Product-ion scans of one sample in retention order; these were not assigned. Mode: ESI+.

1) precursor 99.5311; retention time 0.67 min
mz,intensity
97.0278,22
96.0060,59
90.9468,60
88.0222,100
87.0053,86
84.9826,14
83.0487,19
79.0178,41

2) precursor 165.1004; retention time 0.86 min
mz,intensity
165.1029,100
148.0762,8
147.0805,6
144.0020,9
137.0342,13
136.9543,10
131.0659,4
125.0706,7
122.0841,18
122.0581,18
121.0750,9
107.0809,9
106.0369,5
102.9684,15
81.0265,8
80.0507,7

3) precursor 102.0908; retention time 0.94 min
mz,intensity
102.0921,100
97.0302,30
88.0228,30
84.0857,6
79.0175,15

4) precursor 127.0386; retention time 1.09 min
mz,intensity
127.0404,100
121.0003,8
110.0305,6
109.0260,35
102.9647,7
98.0592,5
84.9595,25
80.9433,7

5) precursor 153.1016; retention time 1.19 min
mz,intensity
153.0997,100
148.0140,10
138.0239,5
135.0920,43
134.9991,5
134.0627,7
133.0641,6
128.0231,16
125.1005,5
125.0686,10
123.0921,31
122.0873,10
119.0605,9
115.9973,6
109.9922,6
107.0806,16
81.0321,10

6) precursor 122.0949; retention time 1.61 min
mz,intensity
122.0967,8
119.0172,6
116.0037,6
105.0693,100
103.1107,3
99.9340,6
96.9949,5
95.0476,4
79.0523,19

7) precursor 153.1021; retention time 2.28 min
mz,intensity
153.1038,100
140.0339,11
137.0800,7
135.0876,18
135.0042,5
130.0349,10
130.0179,8
128.9501,12
123.0881,27
113.9601,5
110.0849,18
109.0742,6
105.0174,13
100.0473,6
97.9773,6

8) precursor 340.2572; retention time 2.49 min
mz,intensity
340.2610,100
338.1092,15
323.2353,6
322.2514,30
317.0565,5
316.0740,7
315.9716,8
304.1572,6
300.9194,5
215.1996,5
214.2121,6
213.1885,13
213.1342,5
209.1364,14
197.1618,9
196.1698,9
195.0182,5
193.0400,7
171.1501,4
136.9307,5
114.0901,7
109.0291,8
100.1124,13
99.0444,7
98.0587,5

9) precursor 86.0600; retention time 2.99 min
mz,intensity
86.0796,15
86.0596,100

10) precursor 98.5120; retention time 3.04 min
mz,intensity
96.0098,100
88.9521,5
88.0261,15
87.0014,50

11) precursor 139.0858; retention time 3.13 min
mz,intensity
139.0844,100
122.0752,7
121.0759,86
120.0425,4
118.0612,5
111.0541,15
111.0084,4
109.0772,25
108.0657,15
96.0673,6
94.0531,7
82.0556,4
77.0375,4

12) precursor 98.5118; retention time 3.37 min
mz,intensity
96.0098,100
90.9421,4
87.9952,8
87.0039,26

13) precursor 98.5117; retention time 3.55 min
mz,intensity
96.0088,100
95.0077,10
90.9499,5
88.0236,27
87.0043,10

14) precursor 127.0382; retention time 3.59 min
mz,intensity
127.0387,100
109.0310,35
108.0485,9
102.9680,14
84.9604,26
84.0743,8
84.0460,14
82.0635,6
81.0346,16

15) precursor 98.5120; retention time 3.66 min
mz,intensity
97.0078,15
96.0097,100
87.1055,13
87.0030,57
86.9831,13
86.0075,15

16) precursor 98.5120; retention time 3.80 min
mz,intensity
96.0090,48
88.0200,22
87.0030,100
86.0342,12

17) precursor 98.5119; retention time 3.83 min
mz,intensity
96.0087,20
87.0040,100

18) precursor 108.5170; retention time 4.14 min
mz,intensity
105.0140,30
96.0092,100
90.9483,14
87.0050,75
86.0041,7
85.0077,5
77.9922,13

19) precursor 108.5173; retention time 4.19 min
mz,intensity
105.0160,10
104.0166,11
96.0080,100
95.0052,11
90.9493,8
88.9512,9
87.0047,52
85.9988,14
78.0013,11

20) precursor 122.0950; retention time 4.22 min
mz,intensity
122.0964,8
110.9768,9
110.0367,9
107.0308,9
106.0694,16
105.0679,100
103.0564,7
98.0173,13
90.9478,7
88.0235,9

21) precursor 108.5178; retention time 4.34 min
mz,intensity
105.0177,13
98.0152,15
97.0272,15
96.0099,91
95.0104,39
91.9479,13
87.0050,100
81.0365,11

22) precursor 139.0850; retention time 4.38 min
mz,intensity
139.0860,100
134.9429,8
134.0118,6
121.0752,53
111.0529,5
109.0754,22
108.0578,7
94.0569,8
94.0447,7
90.9456,7
82.0695,7
80.9448,6

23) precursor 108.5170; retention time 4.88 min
mz,intensity
106.0146,9
105.0148,13
104.0066,11
98.0120,7
96.0085,100
95.0111,13
87.0025,65
77.0007,12

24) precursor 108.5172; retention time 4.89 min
mz,intensity
106.0163,31
105.0196,9
105.0011,11
104.0195,13
97.0281,13
97.0103,27
96.0094,100
87.0045,77
86.0078,32

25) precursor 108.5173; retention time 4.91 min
mz,intensity
106.0128,9
105.0114,20
98.0139,37
97.0086,13
96.0096,100
95.9864,8
95.0260,12
95.0115,24
94.0161,21
89.9405,11
87.0046,49
86.0076,12
81.0354,17

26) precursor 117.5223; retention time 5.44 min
mz,intensity
99.0357,100
94.9453,62

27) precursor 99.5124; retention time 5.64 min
mz,intensity
98.0082,10
97.0284,25
97.0102,100
96.0076,44
90.9484,5
89.0030,27
88.0035,18
87.0058,27
82.0635,10
74.9339,6

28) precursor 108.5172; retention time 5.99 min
mz,intensity
106.0115,16
105.0124,33
98.0140,41
96.0098,69
87.0052,100
86.0049,18

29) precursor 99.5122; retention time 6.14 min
mz,intensity
98.0086,17
97.0627,4
97.0093,100
96.9367,3
96.0106,13
88.0056,21
87.9901,5
87.0032,15

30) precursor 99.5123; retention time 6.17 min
mz,intensity
98.0086,66
97.0094,100
96.0081,49
92.9996,15
92.9454,8
88.0036,48
87.0040,22
79.9966,8
79.0009,16

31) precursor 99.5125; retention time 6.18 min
mz,intensity
98.0070,15
97.1246,5
97.0088,100
96.0057,23
88.0040,49
87.0013,19
83.9955,7

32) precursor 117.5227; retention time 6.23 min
mz,intensity
94.9463,100

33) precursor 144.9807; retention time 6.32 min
mz,intensity
135.9669,10
132.9638,7
123.9638,5
122.9738,8
122.9412,9
121.9650,100
119.9393,13
118.9669,4
102.9561,6

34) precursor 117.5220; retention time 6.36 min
mz,intensity
112.9649,24
112.9532,20
94.9419,36
93.9915,10
93.9420,29
85.9439,22
81.0376,26
76.9322,100

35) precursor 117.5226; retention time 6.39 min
mz,intensity
115.9606,16
104.9376,24
94.9436,100
92.9474,16
76.9326,22
75.9505,20

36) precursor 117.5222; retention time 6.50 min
mz,intensity
112.9555,88
94.9458,100
76.9313,35

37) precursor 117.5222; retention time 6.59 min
mz,intensity
115.9648,49
107.9699,33
104.9388,59
92.9460,65
76.9337,100

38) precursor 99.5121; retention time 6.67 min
mz,intensity
98.0064,17
97.0093,100
96.0113,10
92.9467,17
89.0887,12
88.0044,71
87.0063,17

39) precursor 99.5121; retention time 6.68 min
mz,intensity
98.0042,15
97.0094,100
96.0079,36
92.9369,7
88.0025,26
83.0119,6

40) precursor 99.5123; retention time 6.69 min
mz,intensity
98.0069,41
97.0089,100
96.0087,7
89.0020,13
88.0051,24
87.0040,11

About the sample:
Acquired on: maXis 4G
Run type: blank
Project: AMG Bloom Attack
